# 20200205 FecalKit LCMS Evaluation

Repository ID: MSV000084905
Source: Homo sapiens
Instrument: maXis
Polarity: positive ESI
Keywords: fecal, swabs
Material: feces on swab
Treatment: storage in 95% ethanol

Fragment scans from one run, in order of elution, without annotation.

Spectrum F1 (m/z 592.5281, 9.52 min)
• 592.5269 — 999
• 590.4763 — 470
• 295.1353 — 36
• 589.2935 — 31
• 264.2428 — 28
• 283.1031 — 28
• 321.1170 — 28
• 431.2343 — 24
• 351.1687 — 23
• 530.4877 — 21
• 590.5822 — 21
• 240.1202 — 21
• 545.3608 — 21
• 419.2607 — 20

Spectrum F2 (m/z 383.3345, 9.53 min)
• 383.3336 — 999
• 187.1032 — 307
• 186.0954 — 63
• 188.1066 — 47
• 381.1792 — 46
• 199.1044 — 40
• 368.3101 — 30
• 213.1194 — 26
• 171.0722 — 17
• 200.1122 — 17
• 223.0769 — 14
• 172.0792 — 14
• 174.0927 — 14
• 381.2180 — 12

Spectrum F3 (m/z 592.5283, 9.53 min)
• 592.5237 — 999
• 590.4756 — 784
• 589.4213 — 70
• 352.2323 — 56
• 589.5022 — 41
• 590.3237 — 40
• 590.5645 — 29
• 348.2357 — 29
• 124.0598 — 28
• 281.1551 — 28
• 336.2806 — 26
• 351.1668 — 26
• 133.0386 — 25
• 329.1584 — 25

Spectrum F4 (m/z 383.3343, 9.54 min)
• 383.3348 — 999
• 187.1031 — 252
• 186.0955 — 70
• 199.1043 — 50
• 188.1073 — 37
• 213.1208 — 29
• 381.1837 — 24
• 368.3105 — 23
• 200.1103 — 23
• 173.0854 — 20
• 172.0785 — 18
• 174.0921 — 12
• 171.0729 — 10
• 185.0888 — 8

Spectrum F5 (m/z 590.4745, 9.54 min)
• 590.4761 — 999
• 587.5086 — 84
• 588.5068 — 55
• 588.5662 — 34
• 348.2415 — 32
• 349.2435 — 30
• 175.1275 — 30
• 361.1323 — 25
• 179.0456 — 24
• 273.0953 — 23
• 350.2453 — 22
• 228.1705 — 21
• 587.5607 — 21
• 124.9979 — 20

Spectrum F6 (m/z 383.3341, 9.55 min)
• 383.3346 — 999
• 187.1036 — 306
• 186.0959 — 59
• 188.1066 — 35
• 199.1039 — 29
• 368.3109 — 28
• 200.1116 — 27
• 213.1215 — 21
• 172.0783 — 17
• 185.0880 — 16
• 171.0688 — 13
• 174.0920 — 12
• 381.1808 — 12
• 173.0824 — 8

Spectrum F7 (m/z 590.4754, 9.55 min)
• 590.4738 — 999
• 587.5045 — 75
• 348.2440 — 68
• 588.5046 — 54
• 334.2264 — 35
• 572.4752 — 33
• 587.5630 — 30
• 587.2844 — 27
• 115.0454 — 26
• 285.1710 — 23
• 219.0806 — 22
• 587.4534 — 21
• 588.3981 — 19
• 85.0369 — 19

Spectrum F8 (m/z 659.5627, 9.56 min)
• 283.2510 — 999
• 359.2859 — 788
• 265.2401 — 228
• 360.2881 — 225
• 284.2559 — 216
• 341.2767 — 142
• 299.2469 — 125
• 135.0930 — 92
• 195.1194 — 72
• 163.1274 — 68
• 181.1054 — 67
• 247.2262 — 64
• 263.1864 — 64
• 323.2611 — 61

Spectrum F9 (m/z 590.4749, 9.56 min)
• 590.4753 — 999
• 587.4993 — 119
• 348.2388 — 85
• 588.5056 — 74
• 249.0929 — 21
• 209.0592 — 21
• 351.2113 — 20
• 528.4436 — 20
• 395.1594 — 20
• 359.1514 — 19
• 530.3151 — 17
• 295.1476 — 16
• 587.3089 — 16
• 588.4485 — 15

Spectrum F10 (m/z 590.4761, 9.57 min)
• 590.4756 — 999
• 587.5027 — 177
• 588.5029 — 106
• 523.4453 — 31
• 570.4863 — 23
• 459.4118 — 21
• 348.2444 — 20
• 99.0512 — 20
• 349.2455 — 19
• 145.0782 — 17
• 173.1099 — 17
• 542.4836 — 17
• 440.3513 — 16
• 586.5615 — 16

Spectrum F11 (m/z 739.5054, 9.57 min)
• 703.5275 — 999
• 739.5027 — 965
• 704.5270 — 490
• 80.9161 — 368
• 419.2515 — 346
• 458.2591 — 302
• 737.5695 — 284
• 82.9146 — 243
• 681.5388 — 225
• 701.5150 — 222
• 736.5508 — 186
• 397.2618 — 158
• 385.3580 — 141
• 682.5462 — 131

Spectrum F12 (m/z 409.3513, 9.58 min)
• 409.3520 — 999
• 187.1037 — 210
• 407.2020 — 144
• 186.0941 — 58
• 172.0763 — 57
• 407.1611 — 55
• 209.0613 — 49
• 237.0897 — 49
• 179.0437 — 46
• 407.2725 — 44
• 239.0722 — 40
• 394.3257 — 39
• 213.1284 — 37
• 247.0839 — 37

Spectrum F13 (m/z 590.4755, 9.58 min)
• 590.4745 — 999
• 587.5001 — 183
• 348.2439 — 119
• 588.5037 — 109
• 587.5568 — 71
• 587.2689 — 50
• 292.2112 — 50
• 588.2786 — 46
• 123.0169 — 44
• 349.2420 — 43
• 334.2531 — 41
• 425.3442 — 37
• 547.3666 — 35
• 523.4500 — 34

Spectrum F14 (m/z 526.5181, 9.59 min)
• 508.5061 — 999
• 526.5178 — 960
• 523.5916 — 947
• 270.2654 — 482
• 509.5094 — 394
• 256.2477 — 381
• 524.5313 — 322
• 284.2790 — 296
• 279.1110 — 267
• 523.3256 — 244
• 242.2324 — 234
• 285.2922 — 234
• 253.1121 — 215
• 161.0328 — 211

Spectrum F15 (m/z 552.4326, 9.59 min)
• 550.6271 — 999
• 552.4258 — 123
• 460.3627 — 58
• 298.3340 — 46
• 119.0599 — 38
• 123.0158 — 30
• 296.3152 — 27
• 299.3361 — 23
• 549.2971 — 23
• 213.1474 — 21
• 550.5515 — 21
• 461.3672 — 21
• 203.1592 — 20
• 145.0788 — 20

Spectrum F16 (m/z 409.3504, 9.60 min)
• 409.3530 — 999
• 187.1028 — 378
• 407.1974 — 185
• 186.0981 — 170
• 213.1252 — 151
• 407.2336 — 133
• 223.0779 — 62
• 279.1401 — 52
• 209.0599 — 50
• 394.3275 — 50
• 105.0400 — 48
• 135.0929 — 48
• 160.0761 — 48
• 175.1274 — 48

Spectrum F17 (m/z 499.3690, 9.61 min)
• 499.3663 — 999
• 147.0134 — 176
• 497.2265 — 169
• 132.9978 — 168
• 497.2768 — 119
• 123.0161 — 71
• 496.2468 — 63
• 124.0605 — 59
• 497.3484 — 48
• 291.1616 — 47
• 497.4500 — 45
• 295.1846 — 41
• 368.2434 — 41
• 267.1031 — 40

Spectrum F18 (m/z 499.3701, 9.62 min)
• 499.3700 — 999
• 147.0169 — 104
• 132.9991 — 99
• 497.2525 — 91
• 497.3026 — 73
• 497.2080 — 49
• 223.0789 — 46
• 181.0674 — 33
• 80.9164 — 29
• 237.0951 — 26
• 195.0900 — 25
• 137.1089 — 24
• 139.0620 — 24
• 181.1011 — 24

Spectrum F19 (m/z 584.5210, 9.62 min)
• 524.5010 — 999
• 270.2658 — 709
• 525.5054 — 638
• 566.5142 — 632
• 252.2535 — 497
• 584.5289 — 426
• 581.4510 — 237
• 582.4474 — 216
• 506.4932 — 180
• 253.2584 — 153
• 581.3366 — 151
• 582.4856 — 139
• 272.2378 — 138
• 523.4460 — 130

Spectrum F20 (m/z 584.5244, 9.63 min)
• 524.5007 — 999
• 525.5079 — 454
• 584.5299 — 330
• 566.5151 — 320
• 270.2706 — 280
• 567.5142 — 275
• 252.2511 — 144
• 581.3365 — 104
• 569.4983 — 97
• 582.2991 — 81
• 240.2527 — 80
• 133.0740 — 77
• 95.0557 — 69
• 499.3715 — 65

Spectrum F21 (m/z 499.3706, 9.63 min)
• 499.3689 — 999
• 147.0179 — 197
• 133.0018 — 192
• 497.2239 — 93
• 209.0595 — 79
• 181.0617 — 64
• 497.3876 — 61
• 134.0018 — 55
• 249.0942 — 53
• 219.0844 — 47
• 165.1010 — 42
• 497.6616 — 42
• 123.0899 — 39
• 496.3087 — 39

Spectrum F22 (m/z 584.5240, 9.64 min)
• 524.5025 — 999
• 525.5062 — 410
• 584.5261 — 391
• 566.5131 — 347
• 270.2668 — 314
• 252.2560 — 226
• 581.4691 — 137
• 506.4932 — 84
• 523.4526 — 84
• 567.5140 — 81
• 582.5374 — 63
• 568.5202 — 50
• 582.4462 — 49
• 95.0566 — 48

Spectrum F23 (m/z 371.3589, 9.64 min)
• 371.3594 — 999
• 123.0908 — 439
• 121.0759 — 329
• 95.0554 — 286
• 109.0743 — 278
• 163.1263 — 273
• 135.0938 — 272
• 149.1107 — 253
• 369.1752 — 217
• 97.0713 — 194
• 81.0388 — 190
• 137.1062 — 181
• 151.1278 — 159
• 189.1443 — 148

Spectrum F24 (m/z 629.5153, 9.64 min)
• 355.2564 — 999
• 309.2477 — 565
• 373.2657 — 313
• 356.2566 — 301
• 337.2422 — 286
• 629.5086 — 185
• 611.5051 — 179
• 627.4907 — 175
• 245.1362 — 140
• 199.1290 — 132
• 149.1060 — 115
• 324.1916 — 115
• 338.2450 — 113
• 150.1217 — 106

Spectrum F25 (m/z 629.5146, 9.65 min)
• 355.2559 — 999
• 309.2441 — 441
• 145.0769 — 352
• 356.2618 — 292
• 627.5046 — 281
• 337.2415 — 229
• 373.2635 — 189
• 324.1940 — 174
• 199.1269 — 164
• 310.2490 — 156
• 149.1113 — 127
• 627.3258 — 110
• 227.1255 — 99
• 159.0161 — 96

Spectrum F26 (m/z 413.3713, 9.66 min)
• 413.3719 — 999
• 97.0360 — 181
• 109.0386 — 168
• 411.1892 — 125
• 109.0740 — 97
• 123.0526 — 86
• 177.1021 — 79
• 411.1621 — 70
• 97.0711 — 65
• 149.1098 — 60
• 231.1997 — 55
• 83.0547 — 54
• 195.0819 — 46
• 163.1263 — 44

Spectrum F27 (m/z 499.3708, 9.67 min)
• 499.3731 — 999
• 132.9987 — 494
• 497.2444 — 64
• 135.0011 — 42
• 411.3197 — 32
• 113.0326 — 29
• 221.0943 — 29
• 497.2054 — 28
• 205.0685 — 27
• 475.4016 — 27
• 355.1748 — 26
• 197.0565 — 24
• 281.1093 — 24
• 391.2817 — 24

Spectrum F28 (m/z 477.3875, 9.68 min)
• 477.3871 — 999
• 435.3494 — 122
• 475.3857 — 102
• 453.3603 — 62
• 165.0641 — 49
• 237.0939 — 48
• 389.3135 — 45
• 472.0744 — 42
• 203.0731 — 41
• 113.0350 — 40
• 107.0203 — 37
• 315.2448 — 36
• 474.4096 — 36
• 111.0133 — 35

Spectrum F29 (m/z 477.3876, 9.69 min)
• 477.3862 — 999
• 435.3546 — 379
• 475.3268 — 168
• 436.3570 — 149
• 95.0523 — 115
• 388.2183 — 109
• 405.8114 — 105
• 475.1761 — 105
• 123.0155 — 102
• 178.0691 — 102
• 251.1177 — 96
• 261.1292 — 90
• 277.1541 — 90
• 460.2861 — 90

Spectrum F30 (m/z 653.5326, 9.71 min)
• 653.5323 — 999
• 355.2563 — 415
• 337.2440 — 119
• 356.2550 — 111
• 651.4973 — 111
• 309.2474 — 102
• 373.2660 — 80
• 149.1061 — 69
• 227.1266 — 65
• 145.0745 — 54
• 357.2619 — 52
• 275.1467 — 48
• 608.4926 — 48
• 612.4645 — 48

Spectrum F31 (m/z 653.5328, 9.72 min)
• 653.5307 — 999
• 355.2559 — 108
• 308.2487 — 76
• 309.2437 — 51
• 373.2731 — 37
• 650.5469 — 36
• 219.0828 — 32
• 235.0723 — 31
• 337.2458 — 29
• 81.0385 — 27
• 649.4885 — 27
• 353.2592 — 27
• 356.2607 — 26
• 281.2587 — 25

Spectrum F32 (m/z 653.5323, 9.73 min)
• 653.5323 — 999
• 651.4855 — 56
• 353.2592 — 41
• 651.5513 — 37
• 637.5190 — 26
• 309.2468 — 24
• 651.3696 — 21
• 211.0779 — 20
• 525.3096 — 20
• 358.2874 — 18
• 209.0551 — 18
• 355.2568 — 18
• 521.2591 — 16
• 275.1452 — 15

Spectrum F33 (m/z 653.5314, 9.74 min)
• 653.5328 — 999
• 651.4933 — 36
• 237.0867 — 23
• 651.3361 — 23
• 251.0661 — 20
• 247.1546 — 19
• 253.0919 — 18
• 648.6976 — 16
• 267.1087 — 15
• 295.1317 — 15
• 309.2456 — 14
• 355.2621 — 14
• 650.5460 — 14
• 651.4244 — 13

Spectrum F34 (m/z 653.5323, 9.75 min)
• 653.5299 — 999
• 651.4990 — 47
• 353.2628 — 32
• 651.3802 — 26
• 651.3546 — 23
• 115.0087 — 20
• 177.0683 — 19
• 403.2120 — 16
• 309.2422 — 16
• 651.2981 — 14
• 382.3406 — 14
• 333.2003 — 14
• 345.1760 — 14
• 354.2622 — 13

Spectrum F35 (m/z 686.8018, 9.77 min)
• 686.8036 — 999
• 683.5349 — 97
• 460.3066 — 84
• 683.6263 — 83
• 237.1027 — 81
• 189.0235 — 79
• 329.1545 — 79
• 385.1782 — 76
• 425.2218 — 76
• 629.4518 — 67
• 383.2005 — 65
• 117.0640 — 64
• 383.3228 — 64
• 683.3587 — 64

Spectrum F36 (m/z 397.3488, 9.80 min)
• 397.3536 — 999
• 187.1033 — 517
• 123.0160 — 189
• 395.1564 — 120
• 395.2085 — 87
• 199.0992 — 81
• 124.0639 — 76
• 349.0455 — 72
• 307.1381 — 71
• 382.3363 — 69
• 335.1415 — 63
• 216.0477 — 57
• 213.1186 — 55
• 137.0291 — 53

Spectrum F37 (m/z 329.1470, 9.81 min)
• 329.1483 — 999
• 327.1315 — 309
• 181.0627 — 209
• 255.1027 — 170
• 123.0179 — 145
• 179.0471 — 139
• 221.0865 — 125
• 237.0992 — 125
• 183.0397 — 114
• 327.2176 — 100
• 173.0614 — 98
• 327.1650 — 91
• 100.0832 — 89
• 225.0611 — 89

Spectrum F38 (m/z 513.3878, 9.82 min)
• 513.3863 — 999
• 511.2591 — 358
• 147.0189 — 323
• 223.0803 — 95
• 367.2090 — 90
• 195.0827 — 87
• 311.1859 — 87
• 251.1098 — 86
• 411.2315 — 83
• 511.1677 — 72
• 312.9777 — 68
• 285.1022 — 66
• 511.3307 — 66
• 216.9078 — 65

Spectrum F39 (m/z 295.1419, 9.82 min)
• 295.1396 — 999
• 293.1245 — 336
• 237.0940 — 292
• 293.1552 — 227
• 179.0496 — 153
• 158.9487 — 132
• 226.9363 — 118
• 123.0210 — 111
• 90.9460 — 104
• 195.0777 — 95
• 235.1221 — 87
• 110.9776 — 77
• 161.0691 — 75
• 201.1089 — 75

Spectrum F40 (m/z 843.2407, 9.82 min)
• 843.2392 — 999
• 841.5575 — 304
• 409.1784 — 256
• 525.3502 — 250
• 181.0624 — 235
• 799.0464 — 223
• 679.5622 — 208
• 197.0626 — 199
• 840.6875 — 199
• 209.0636 — 190
• 841.6947 — 175
• 841.3217 — 165
• 785.5602 — 160
• 679.4929 — 156

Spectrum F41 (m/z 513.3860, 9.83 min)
• 513.3875 — 999
• 147.0156 — 240
• 511.2430 — 230
• 148.0157 — 97
• 277.1326 — 89
• 510.2994 — 77
• 267.1030 — 65
• 235.1083 — 64
• 224.0766 — 59
• 449.2126 — 55
• 219.0911 — 50
• 260.1518 — 50
• 215.1637 — 47
• 251.0661 — 45

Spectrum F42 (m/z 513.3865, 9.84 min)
• 513.3859 — 999
• 147.0166 — 293
• 511.2506 — 93
• 123.0120 — 65
• 511.2106 — 61
• 209.0576 — 43
• 169.0269 — 42
• 453.2111 — 40
• 283.1022 — 35
• 256.2928 — 34
• 168.0863 — 32
• 177.0685 — 32
• 423.2309 — 30
• 256.2512 — 29

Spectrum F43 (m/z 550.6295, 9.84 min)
• 550.6273 — 999
• 298.3333 — 105
• 547.3554 — 36
• 299.3358 — 34
• 123.0156 — 31
• 513.3796 — 21
• 547.5470 — 18
• 415.1911 — 14
• 491.2563 — 14
• 386.9648 — 14
• 547.5764 — 14
• 239.0751 — 13
• 109.0755 — 13
• 189.0368 — 13

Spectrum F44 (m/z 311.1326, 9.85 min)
• 311.1349 — 999
• 309.1205 — 537
• 309.1552 — 247
• 237.0944 — 245
• 181.0651 — 219
• 153.0318 — 165
• 293.2299 — 105
• 91.0234 — 92
• 268.2848 — 90
• 95.0190 — 88
• 209.0705 — 88
• 219.0869 — 88
• 125.9958 — 86
• 123.0134 — 84

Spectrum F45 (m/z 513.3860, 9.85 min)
• 513.3848 — 999
• 147.0179 — 261
• 511.2439 — 54
• 181.0682 — 32
• 511.2894 — 32
• 510.2814 — 28
• 255.1088 — 25
• 293.1360 — 24
• 123.0134 — 24
• 287.1162 — 24
• 183.0442 — 23
• 138.0376 — 20
• 252.9986 — 20
• 251.1347 — 18

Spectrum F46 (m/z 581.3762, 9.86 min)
• 513.3832 — 999
• 581.3752 — 399
• 514.3925 — 277
• 579.2739 — 212
• 579.3171 — 205
• 147.0162 — 194
• 579.2238 — 140
• 339.1371 — 131
• 579.6529 — 129
• 221.1012 — 122
• 349.1819 — 118
• 219.0823 — 116
• 578.3530 — 116
• 393.3018 — 113

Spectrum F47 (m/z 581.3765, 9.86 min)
• 513.3820 — 999
• 514.3868 — 292
• 581.3740 — 275
• 579.3199 — 229
• 147.0174 — 197
• 578.6509 — 174
• 235.1153 — 164
• 579.2712 — 138
• 283.1003 — 116
• 123.0146 — 113
• 307.1378 — 111
• 344.2725 — 91
• 578.5876 — 81
• 197.0619 — 74

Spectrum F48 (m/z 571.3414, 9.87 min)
• 513.3878 — 999
• 514.3894 — 400
• 569.2831 — 218
• 568.5348 — 211
• 147.0163 — 188
• 123.0140 — 146
• 237.0937 — 145
• 569.3523 — 135
• 295.1545 — 112
• 513.1284 — 106
• 569.5385 — 99
• 411.3170 — 91
• 361.1153 — 88
• 515.4013 — 88

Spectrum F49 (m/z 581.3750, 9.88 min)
• 513.3882 — 999
• 581.3835 — 261
• 514.3872 — 208
• 147.0153 — 184
• 578.6509 — 142
• 579.2961 — 81
• 137.0395 — 77
• 579.3359 — 76
• 349.1812 — 68
• 158.9436 — 64
• 579.6613 — 56
• 237.0930 — 54
• 373.7744 — 54
• 179.0822 — 50

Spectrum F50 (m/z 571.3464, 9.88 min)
• 513.3857 — 999
• 147.0162 — 621
• 514.3908 — 540
• 571.3511 — 304
• 569.2841 — 174
• 569.5686 — 114
• 124.9984 — 100
• 281.1312 — 90
• 235.1183 — 86
• 569.3830 — 86
• 219.0820 — 81
• 255.1059 — 79
• 289.0961 — 72
• 313.1550 — 70

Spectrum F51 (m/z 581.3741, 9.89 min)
• 513.3862 — 999
• 514.3932 — 312
• 581.3695 — 258
• 147.0165 — 135
• 579.3063 — 123
• 578.6577 — 76
• 579.6614 — 63
• 132.9976 — 56
• 327.1667 — 49
• 295.1425 — 44
• 579.4921 — 44
• 579.4272 — 40
• 226.9364 — 35
• 578.4528 — 35

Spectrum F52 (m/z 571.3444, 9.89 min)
• 513.3846 — 999
• 147.0169 — 540
• 514.3842 — 513
• 569.2911 — 331
• 309.1277 — 155
• 124.0210 — 127
• 381.1835 — 123
• 508.4912 — 122
• 80.9168 — 109
• 295.1388 — 107
• 267.1072 — 101
• 132.9984 — 97
• 552.5396 — 95
• 138.0426 — 94

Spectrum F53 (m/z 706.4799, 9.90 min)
• 706.4799 — 999
• 247.8121 — 141
• 639.4952 — 128
• 703.3585 — 126
• 704.0722 — 125
• 704.4806 — 122
• 704.5578 — 119
• 643.4725 — 117
• 333.1629 — 116
• 459.2167 — 114
• 688.6467 — 107
• 703.5372 — 107
• 513.3911 — 106
• 639.3387 — 101

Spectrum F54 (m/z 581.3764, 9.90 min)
• 513.3848 — 999
• 514.3922 — 413
• 581.3744 — 278
• 578.6564 — 154
• 235.1156 — 146
• 579.3154 — 144
• 147.0151 — 135
• 123.0176 — 123
• 80.9166 — 122
• 578.5045 — 113
• 512.8142 — 99
• 322.2776 — 96
• 148.0196 — 94
• 297.1160 — 93

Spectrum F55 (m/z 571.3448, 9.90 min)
• 513.3879 — 999
• 571.3401 — 674
• 147.0168 — 294
• 569.2942 — 253
• 514.3903 — 203
• 123.0195 — 195
• 237.0963 — 160
• 235.1183 — 140
• 515.3807 — 122
• 569.2551 — 118
• 90.9484 — 95
• 341.1186 — 93
• 411.1464 — 90
• 482.2512 — 90

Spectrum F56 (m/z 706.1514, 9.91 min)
• 706.1505 — 999
• 513.3775 — 250
• 702.5082 — 250
• 703.7153 — 229
• 443.2184 — 194
• 620.4747 — 194
• 644.4378 — 187
• 345.1418 — 184
• 704.5576 — 182
• 679.4504 — 144
• 703.5895 — 144
• 175.1170 — 142
• 421.2390 — 142
• 702.5741 — 142

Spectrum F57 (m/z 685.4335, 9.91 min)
• 685.4372 — 999
• 514.3998 — 230
• 513.3849 — 207
• 683.5148 — 175
• 683.3605 — 117
• 401.2645 — 107
• 237.0959 — 104
• 299.0791 — 93
• 683.5873 — 90
• 311.1306 — 89
• 627.5593 — 82
• 181.0622 — 80
• 382.1849 — 74
• 327.1393 — 73

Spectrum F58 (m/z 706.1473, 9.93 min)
• 706.1459 — 999
• 703.4992 — 198
• 702.5018 — 140
• 704.5403 — 140
• 574.3771 — 135
• 704.3533 — 126
• 675.4810 — 122
• 123.0151 — 116
• 704.5879 — 107
• 349.1510 — 103
• 221.0253 — 89
• 295.1886 — 89
• 704.4784 — 89
• 531.4870 — 87

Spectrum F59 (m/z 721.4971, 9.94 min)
• 675.4963 — 999
• 685.4348 — 502
• 676.4987 — 431
• 718.9718 — 251
• 419.2477 — 249
• 718.4693 — 234
• 717.7337 — 149
• 718.5626 — 129
• 719.5088 — 116
• 667.5437 — 115
• 420.2503 — 104
• 686.4471 — 97
• 513.3761 — 96
• 619.4009 — 93

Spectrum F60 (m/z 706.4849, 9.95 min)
• 706.4802 — 999
• 703.5433 — 154
• 675.4959 — 148
• 80.9166 — 130
• 513.3826 — 120
• 99.0488 — 107
• 387.2255 — 107
• 197.0976 — 104
• 704.4581 — 102
• 349.1401 — 92
• 286.2104 — 88
• 336.7127 — 88
• 437.2188 — 84
• 671.3993 — 84

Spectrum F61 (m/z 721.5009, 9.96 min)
• 675.4932 — 999
• 685.4377 — 689
• 676.4975 — 369
• 419.2478 — 160
• 686.4501 — 86
• 607.3849 — 75
• 301.1910 — 66
• 663.4653 — 66
• 719.3701 — 65
• 496.2662 — 62
• 718.9741 — 61
• 495.2706 — 59
• 718.7241 — 58
• 551.3361 — 56

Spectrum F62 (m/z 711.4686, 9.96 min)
• 711.4756 — 999
• 675.4910 — 603
• 80.9154 — 308
• 676.5020 — 300
• 123.0154 — 233
• 663.4656 — 223
• 708.5119 — 189
• 709.7384 — 183
• 652.5225 — 148
• 428.3071 — 146
• 135.0925 — 133
• 82.9144 — 127
• 695.4713 — 127
• 696.6060 — 127

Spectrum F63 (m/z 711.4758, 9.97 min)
• 711.4702 — 999
• 675.5056 — 463
• 80.9166 — 395
• 676.4950 — 253
• 419.2440 — 232
• 708.2184 — 229
• 82.9143 — 203
• 709.7415 — 194
• 654.5217 — 141
• 709.4396 — 135
• 329.1532 — 133
• 425.2577 — 117
• 301.1980 — 108
• 495.2651 — 105

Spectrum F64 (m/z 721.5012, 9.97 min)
• 675.4958 — 999
• 685.4382 — 939
• 676.5013 — 482
• 419.2455 — 259
• 420.2516 — 91
• 721.4941 — 85
• 495.2640 — 75
• 677.5062 — 55
• 551.3360 — 54
• 664.4562 — 54
• 401.2458 — 53
• 663.4584 — 53
• 496.2590 — 49
• 158.9429 — 43

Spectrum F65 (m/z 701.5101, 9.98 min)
• 701.5143 — 999
• 419.2466 — 192
• 117.0638 — 92
• 698.6318 — 65
• 699.9626 — 60
• 215.1269 — 57
• 247.8161 — 54
• 699.4684 — 53
• 698.3400 — 51
• 699.3304 — 43
• 323.1283 — 43
• 181.0668 — 36
• 634.4691 — 36
• 101.0702 — 35

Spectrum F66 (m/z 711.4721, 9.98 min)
• 675.4908 — 999
• 711.4685 — 933
• 80.9164 — 586
• 676.4956 — 370
• 653.5140 — 291
• 419.2447 — 251
• 709.4916 — 245
• 709.3895 — 177
• 551.3307 — 175
• 654.5147 — 172
• 327.0713 — 154
• 708.4608 — 154
• 708.5021 — 154
• 495.2538 — 147

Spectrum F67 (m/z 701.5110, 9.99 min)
• 701.5099 — 999
• 419.2474 — 198
• 420.2515 — 80
• 699.5811 — 61
• 699.3469 — 61
• 247.8146 — 54
• 698.5724 — 53
• 327.2091 — 47
• 699.4968 — 46
• 380.2379 — 43
• 186.1030 — 40
• 467.3087 — 37
• 175.1147 — 37
• 411.1075 — 33

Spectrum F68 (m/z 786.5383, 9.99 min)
• 122.0706 — 999
• 124.0619 — 676
• 663.4563 — 238
• 123.0737 — 231
• 675.4910 — 213
• 607.3851 — 168
• 551.3215 — 135
• 495.2613 — 133
• 784.5311 — 120
• 743.4903 — 118
• 439.1963 — 107
• 496.2730 — 98
• 783.6523 — 79
• 784.8685 — 73

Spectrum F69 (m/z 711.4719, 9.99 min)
• 675.4930 — 999
• 711.4725 — 922
• 676.4968 — 418
• 419.2441 — 412
• 80.9176 — 236
• 663.4612 — 221
• 495.2620 — 214
• 653.5156 — 164
• 664.4608 — 151
• 708.5190 — 151
• 82.9135 — 138
• 709.4841 — 136
• 607.4009 — 124
• 709.7260 — 118

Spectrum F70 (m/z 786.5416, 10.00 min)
• 122.0707 — 999
• 124.0614 — 554
• 663.4531 — 243
• 664.4579 — 134
• 495.2612 — 89
• 125.0638 — 86
• 123.0735 — 82
• 607.3918 — 62
• 439.1964 — 60
• 784.5288 — 60
• 551.3302 — 54
• 784.1995 — 53
• 784.8671 — 47
• 675.4939 — 45

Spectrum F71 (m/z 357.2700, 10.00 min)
• 357.2729 — 999
• 215.1626 — 145
• 247.1569 — 136
• 339.2600 — 122
• 355.1335 — 121
• 149.1112 — 110
• 261.1652 — 109
• 85.0361 — 108
• 163.1297 — 89
• 159.0918 — 88
• 135.0936 — 78
• 207.1229 — 77
• 297.2043 — 76
• 249.1872 — 73

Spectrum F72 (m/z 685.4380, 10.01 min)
• 685.4377 — 999

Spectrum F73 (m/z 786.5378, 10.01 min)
• 122.0711 — 999
• 124.0610 — 848
• 663.4565 — 328
• 664.4580 — 138
• 495.2602 — 119
• 607.3937 — 110
• 439.1958 — 102
• 125.0646 — 94
• 123.0728 — 87
• 551.3252 — 80
• 496.2683 — 70
• 675.4969 — 66
• 383.1278 — 59
• 784.5267 — 59

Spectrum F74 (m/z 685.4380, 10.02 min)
• 685.4381 — 999

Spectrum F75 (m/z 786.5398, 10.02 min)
• 122.0703 — 999
• 124.0614 — 814
• 663.4578 — 223
• 551.3255 — 134
• 495.2627 — 133
• 123.0742 — 127
• 439.2010 — 118
• 664.4568 — 85
• 327.0643 — 63
• 784.5238 — 63
• 419.2458 — 63
• 607.3879 — 63
• 786.5295 — 52
• 784.2010 — 51

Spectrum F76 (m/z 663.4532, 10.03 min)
• 663.4612 — 999
• 495.2633 — 480
• 551.3319 — 370
• 607.3964 — 364
• 439.1981 — 280
• 661.5410 — 280
• 327.0703 — 235
• 631.4660 — 203
• 552.3273 — 196
• 608.4029 — 193
• 496.2670 — 154
• 383.1307 — 145
• 209.0568 — 129
• 661.4213 — 99

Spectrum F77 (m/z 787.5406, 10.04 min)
• 122.0704 — 999
• 124.0610 — 973
• 663.4593 — 260
• 123.0748 — 222
• 787.5328 — 218
• 495.2638 — 200
• 551.3361 — 145
• 675.4908 — 123
• 664.4581 — 117
• 607.3865 — 115
• 439.1968 — 112
• 419.2448 — 111
• 785.5391 — 107
• 784.1904 — 105

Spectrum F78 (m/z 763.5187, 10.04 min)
• 101.0432 — 999
• 760.4858 — 354
• 761.4788 — 326
• 701.5035 — 317
• 419.2464 — 270
• 761.5430 — 227
• 476.2807 — 214
• 705.5586 — 195
• 721.4788 — 176
• 727.5558 — 139
• 760.5794 — 135
• 102.1005 — 133
• 761.3854 — 133
• 761.4364 — 133

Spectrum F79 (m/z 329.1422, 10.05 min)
• 327.1290 — 999
• 137.0357 — 816
• 255.1058 — 688
• 158.9423 — 641
• 327.1609 — 546
• 123.0144 — 452
• 132.9675 — 439
• 327.3683 — 425
• 90.9436 — 391
• 295.0818 — 365
• 327.2161 — 358
• 104.9660 — 304
• 183.0502 — 283
• 269.1230 — 283

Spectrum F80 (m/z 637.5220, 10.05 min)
• 338.3036 — 999
• 357.2747 — 868
• 634.4562 — 684
• 635.3788 — 558
• 635.4945 — 368
• 634.3857 — 342
• 221.1004 — 331
• 635.4408 — 331
• 634.5276 — 326
• 554.9616 — 316
• 224.9659 — 273
• 333.1212 — 263
• 135.1056 — 242
• 311.1285 — 242

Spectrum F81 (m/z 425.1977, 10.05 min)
• 237.0950 — 999
• 253.0896 — 426
• 181.0644 — 417
• 123.0125 — 341
• 167.0482 — 325
• 239.1072 — 316
• 183.0433 — 295
• 195.0888 — 291
• 423.1861 — 291
• 295.1455 — 283
• 209.0658 — 249
• 293.1223 — 249
• 216.9185 — 240
• 90.9479 — 224

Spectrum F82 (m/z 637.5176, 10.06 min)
• 637.5150 — 999
• 357.2688 — 484
• 634.4482 — 366
• 635.4861 — 220
• 339.3117 — 169
• 161.1147 — 128
• 237.0960 — 126
• 373.2707 — 116
• 338.3094 — 111
• 635.2268 — 109
• 576.2956 — 104
• 267.1109 — 97
• 635.1483 — 91
• 261.1721 — 86

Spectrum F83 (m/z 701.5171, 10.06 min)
• 701.5109 — 999
• 419.2448 — 505
• 414.2942 — 145
• 327.2181 — 118
• 329.1463 — 110
• 633.4870 — 92
• 420.2472 — 85
• 698.5748 — 84
• 421.2627 — 78
• 682.6176 — 74
• 631.4741 — 71
• 417.3246 — 70
• 637.5372 — 68
• 312.2161 — 67

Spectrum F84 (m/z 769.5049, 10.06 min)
• 701.5062 — 999
• 419.2471 — 741
• 702.5170 — 737
• 420.2488 — 253
• 765.5053 — 235
• 767.5800 — 224
• 767.4888 — 193
• 681.5408 — 171
• 765.7623 — 155
• 637.5288 — 149
• 179.0503 — 144
• 765.5496 — 142
• 293.1259 — 138
• 425.1499 — 138

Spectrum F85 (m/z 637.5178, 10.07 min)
• 637.5165 — 999
• 634.4463 — 221
• 338.3078 — 190
• 357.2650 — 171
• 635.4854 — 131
• 181.0612 — 92
• 358.2792 — 82
• 635.3273 — 77
• 195.7905 — 69
• 389.2558 — 66
• 635.0165 — 61
• 635.3837 — 61
• 329.1495 — 59
• 123.0143 — 57

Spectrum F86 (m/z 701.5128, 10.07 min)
• 701.5126 — 999
• 419.2453 — 230
• 631.4771 — 105
• 420.2528 — 75
• 699.3581 — 66
• 414.2897 — 60
• 699.4959 — 60
• 401.2295 — 60
• 699.4763 — 53
• 383.1632 — 44
• 468.2979 — 44
• 622.3962 — 40
• 699.7138 — 40
• 359.2133 — 40

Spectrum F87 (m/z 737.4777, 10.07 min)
• 701.5118 — 999
• 419.2488 — 728
• 702.5229 — 495
• 80.9157 — 408
• 735.5135 — 285
• 703.5210 — 214
• 325.2038 — 192
• 327.2114 — 165
• 458.2551 — 159
• 253.0942 — 149
• 363.1660 — 135
• 678.4642 — 130
• 735.5823 — 130
• 682.1164 — 122

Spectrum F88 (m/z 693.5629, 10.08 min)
• 693.5695 — 999
• 691.4681 — 171
• 691.5690 — 156
• 691.5217 — 141
• 631.4747 — 137
• 691.3555 — 135
• 633.4784 — 133
• 369.1511 — 97
• 414.2971 — 97
• 80.9167 — 96
• 181.0651 — 85
• 426.4102 — 74
• 604.4757 — 72
• 385.1813 — 67

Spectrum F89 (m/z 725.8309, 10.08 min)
• 685.4375 — 999
• 686.4424 — 470
• 725.8339 — 144
• 687.4466 — 122
• 722.7434 — 60
• 688.4429 — 57
• 723.9966 — 49
• 667.5584 — 46
• 379.2207 — 36
• 722.4816 — 35
• 663.4589 — 34
• 228.1586 — 32
• 325.1447 — 32
• 722.6060 — 31

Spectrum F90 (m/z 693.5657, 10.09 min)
• 693.5631 — 999
• 691.5643 — 115
• 689.7368 — 83
• 414.2953 — 82
• 691.4725 — 78
• 691.5015 — 78
• 637.5016 — 74
• 691.9708 — 73
• 249.1713 — 66
• 631.4678 — 61
• 641.3591 — 61
• 117.0661 — 58
• 298.1656 — 58
• 653.9771 — 56

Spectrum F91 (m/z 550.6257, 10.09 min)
• 550.6243 — 999
• 298.3340 — 109
• 299.3347 — 31
• 123.0142 — 19
• 494.9796 — 18
• 547.5640 — 17
• 219.1256 — 16
• 180.0584 — 16
• 445.2556 — 15
• 481.2237 — 14
• 324.1502 — 14
• 365.2028 — 14
• 235.1299 — 13
• 299.0792 — 13
